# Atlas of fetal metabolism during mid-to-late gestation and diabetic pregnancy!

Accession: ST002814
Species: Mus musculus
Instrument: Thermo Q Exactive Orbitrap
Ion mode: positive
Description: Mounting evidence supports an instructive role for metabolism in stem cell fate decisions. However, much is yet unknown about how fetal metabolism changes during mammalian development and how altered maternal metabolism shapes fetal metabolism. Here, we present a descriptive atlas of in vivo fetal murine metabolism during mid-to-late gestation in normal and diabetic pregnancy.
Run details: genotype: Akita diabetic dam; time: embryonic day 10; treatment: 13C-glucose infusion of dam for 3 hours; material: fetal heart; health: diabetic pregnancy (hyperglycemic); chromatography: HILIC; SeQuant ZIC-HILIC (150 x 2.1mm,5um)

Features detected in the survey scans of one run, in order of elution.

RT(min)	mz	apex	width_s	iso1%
8.71	312.0028	2.3e4	16	-
8.71	138.0557	2.1e4	29	-
8.71	237.9968	2.1e4	19	-
8.71	304.1020	2.1e4	22	-
8.71	146.0274	2.1e4	23	-
8.71	422.0369	1.9e4	13	-
8.71	175.0831	1.9e4	26	-
8.71	233.0272	1.8e4	16	-
8.71	316.1624	1.6e4	32	-
8.71	450.0194	1.6e4	16	-
8.71	228.1965	1.5e4	188	-
8.71	630.1325	1.4e4	13	-
8.71	636.0920	1.3e4	13	-
8.71	189.1139	1.3e4	66	-
8.71	291.0174	1.2e4	16	-
8.71	196.1815	9.6e3	16	-
8.76	191.0668	1.5e5	19	-
8.76	212.0850	9.7e4	103	-
8.76	171.0058	8.7e4	19	-
8.76	188.0324	5.7e4	16	-
8.76	182.0666	3.6e4	16	-
8.76	262.0692	3.1e4	16	-
8.76	174.0158	2.9e4	13	-
8.76	152.0558	2.6e4	13	-
8.76	275.0394	2.2e4	16	-
8.76	223.0926	1.8e4	29	-
8.76	256.2640	1.8e4	168	-
8.76	652.0537	1.8e4	23	-
8.76	618.1632	1.7e4	13	-
8.76	185.0563	1.6e4	26	-
8.76	186.0514	1.5e4	13	-
8.76	263.0086	1.3e4	13	-
8.76	404.2076	1.2e4	46	-
8.82	235.0930	2.0e5	19	12
8.82	217.1552	1.8e5	22	11
8.82	90.0922	1.0e5	26	-
8.82	169.0249	3.5e4	19	-
8.82	324.1295	3.0e4	19	-
8.82	413.0296	2.9e4	13	-
8.82	272.0883	2.2e4	26	-
8.82	317.0656	1.7e4	19	-
8.82	300.0388	1.5e4	32	-
8.82	246.1341	1.5e4	306	-
8.82	156.0861	1.3e4	22	-
8.82	292.1145	1.3e4	16	-
8.82	103.0622	1.2e4	13	-
8.82	297.1016	1.1e4	20	-
8.82	166.0980	1.1e4	26	-
8.82	240.1713	8.5e3	16	-
8.87	257.1541	8.8e4	45	-
8.87	375.0448	6.4e4	16	-
8.87	749.1095	5.7e4	13	30
8.87	309.1662	4.2e4	19	-
8.87	296.0983	3.0e4	29	-
8.87	289.1626	1.8e4	13	-
8.87	263.1073	1.8e4	23	-
8.87	569.0568	1.4e4	16	-
8.87	261.1215	1.3e4	26	-
8.87	275.1718	1.3e4	22	-
8.87	249.1453	1.3e4	13	-
8.87	278.2120	9.8e3	400	-
8.87	104.0433	8.8e3	47	-
8.93	250.0515	1.1e5	16	-
8.93	232.1410	1.1e5	13	-
8.93	325.0931	8.4e4	20	-
8.93	185.9908	5.9e4	20	-
8.93	141.9816	5.4e4	23	-
8.93	327.0096	5.2e4	16	-
8.93	204.1349	5.0e4	13	-
8.93	146.1656	4.8e4	13	-
8.93	422.1257	4.5e4	20	-
8.93	382.1351	4.0e4	23	-
8.93	205.0230	4.0e4	13	-
8.93	142.0208	3.9e4	13	-
8.93	246.0496	3.5e4	13	-
8.93	241.9863	3.2e4	13	-
8.93	262.0272	3.2e4	13	-
8.93	156.0844	2.8e4	38	-
8.93	221.0000	2.6e4	13	-
8.93	375.0968	2.6e4	13	-
8.93	231.0271	2.4e4	26	-
8.93	382.2011	2.4e4	38	-
8.93	262.1515	2.2e4	19	-
8.93	241.0495	2.2e4	16	-
8.93	449.1113	1.4e4	13	-
8.93	245.0903	1.3e4	13	-
8.93	346.0415	1.3e4	36	-
8.93	142.0345	1.2e4	16	-
8.93	284.0984	1.1e4	13	-
8.93	92.0714	7.6e3	26	-
8.98	353.1148	2.7e5	16	10
8.98	276.1560	2.3e5	13	-
8.98	220.0042	1.4e5	16	-
8.98	446.0475	1.2e5	13	-
8.98	343.0129	1.2e5	16	-
8.98	565.0850	1.1e5	13	-
8.98	349.0550	1.1e5	20	21
8.98	268.1033	7.1e4	26	-
8.98	205.0355	6.1e4	20	-
8.98	295.1507	5.0e4	16	-
8.98	131.1184	4.8e4	23	-
8.98	179.9827	4.6e4	23	-
8.98	490.0745	3.6e4	13	-
8.98	494.1342	3.3e4	13	-
8.98	156.0563	2.5e4	23	-
8.98	137.0462	2.0e4	20	-
8.98	143.0240	2.0e4	20	-
8.98	171.0883	1.9e4	26	-
8.98	301.1705	1.7e4	16	-
8.98	522.2043	1.3e4	36	-
8.98	304.1621	1.3e4	30	-
8.98	139.0506	9.2e3	319	-
9.03	262.1039	1.6e5	23	-
9.03	203.0532	1.5e5	16	-
9.03	221.0774	5.1e4	20	-
9.03	180.0881	4.0e4	23	-
9.03	142.0215	4.0e4	20	-
9.03	403.0050	3.8e4	10	-
9.03	244.0797	3.8e4	16	-
9.03	160.1085	3.8e4	26	-
9.03	283.9677	2.8e4	13	-
9.03	142.0443	2.7e4	16	-
9.03	142.0729	2.6e4	26	-
9.03	87.0925	1.7e4	16	-
9.03	372.0463	1.6e4	16	-
9.03	142.0041	1.6e4	16	-
9.03	184.1414	1.5e4	36	-
9.03	99.0560	6.7e3	60	-
9.09	299.9705	6.4e4	10	-
9.09	248.0770	5.3e4	17	-
9.09	392.1129	4.0e4	16	-
9.09	248.0535	2.9e4	30	-
9.09	401.9191	2.5e4	10	-
9.09	465.0791	1.5e4	13	-
9.09	282.1012	1.5e4	37	-
9.09	253.0090	1.4e4	26	-
9.14	324.0596	9.9e4	23	10
9.14	184.0246	9.6e4	20	-
9.14	335.0742	8.3e4	17	-
9.14	261.9856	6.2e4	14	-
9.14	379.9368	6.1e4	14	-
9.14	457.9266	4.3e4	17	-
9.14	104.1006	4.2e4	23	-
9.14	104.1160	3.0e4	20	-
9.14	304.0796	2.5e4	20	-
9.14	359.9623	2.5e4	13	-
9.14	200.0196	2.5e4	17	-
9.14	212.1400	2.2e4	24	-
9.14	212.1095	2.2e4	87	-
9.14	248.0880	2.0e4	20	-
9.14	213.0163	1.8e4	26	-
9.14	579.8629	1.7e4	13	-
9.14	194.0664	1.2e4	13	-
9.14	410.1232	8.9e3	13	-
9.20	338.0864	2.5e5	36	12
9.20	459.9032	1.5e5	13	-
9.20	104.0959	1.5e5	13	-
9.20	104.1217	5.8e4	17	-
9.20	104.1352	5.8e4	20	-
9.20	105.1047	5.5e4	20	-
9.20	481.8853	3.8e4	13	-
9.20	402.0568	2.6e4	20	-
9.20	557.8803	2.5e4	13	-
9.20	540.8345	1.8e4	23	-
9.20	337.1162	1.7e4	20	-
9.20	268.0490	1.4e4	13	-
9.20	697.2176	1.4e4	17	-
9.20	112.0512	1.3e4	33	-
9.20	198.1130	8.7e3	139	-
9.20	201.1129	7.1e3	168	-
9.26	416.8611	1.9e5	20	-
9.26	433.8877	1.3e5	20	-
9.26	438.8430	1.2e5	23	-
9.26	196.9615	6.9e4	17	-
9.26	366.0815	6.0e4	24	-
9.26	98.9849	5.8e4	20	-
9.26	531.8649	5.1e4	20	-
9.26	218.9434	4.3e4	23	-
9.26	514.8383	4.2e4	17	-
9.26	430.8624	4.1e4	33	-
9.26	120.9667	3.9e4	23	-
9.26	654.7709	3.7e4	20	-
9.26	116.0113	3.4e4	17	-
9.26	400.9013	3.4e4	23	-
9.26	536.8205	2.5e4	20	-
9.26	148.0971	2.4e4	30	-
9.26	414.8975	2.3e4	17	-
9.26	626.8172	2.0e4	20	-
9.26	629.8417	1.9e4	17	-
9.26	460.8249	1.6e4	20	-
9.26	140.0111	1.4e4	13	-
9.26	173.9859	1.3e4	13	-
9.26	207.0060	1.3e4	14	-
9.26	109.0289	1.2e4	17	-
9.26	573.8207	1.2e4	17	-
9.26	671.7983	1.2e4	14	-
9.26	260.0534	1.1e4	20	-
9.26	512.8619	9.9e3	17	-
9.26	422.8829	8.7e3	17	-
9.31	104.1365	1.3e5	17	-
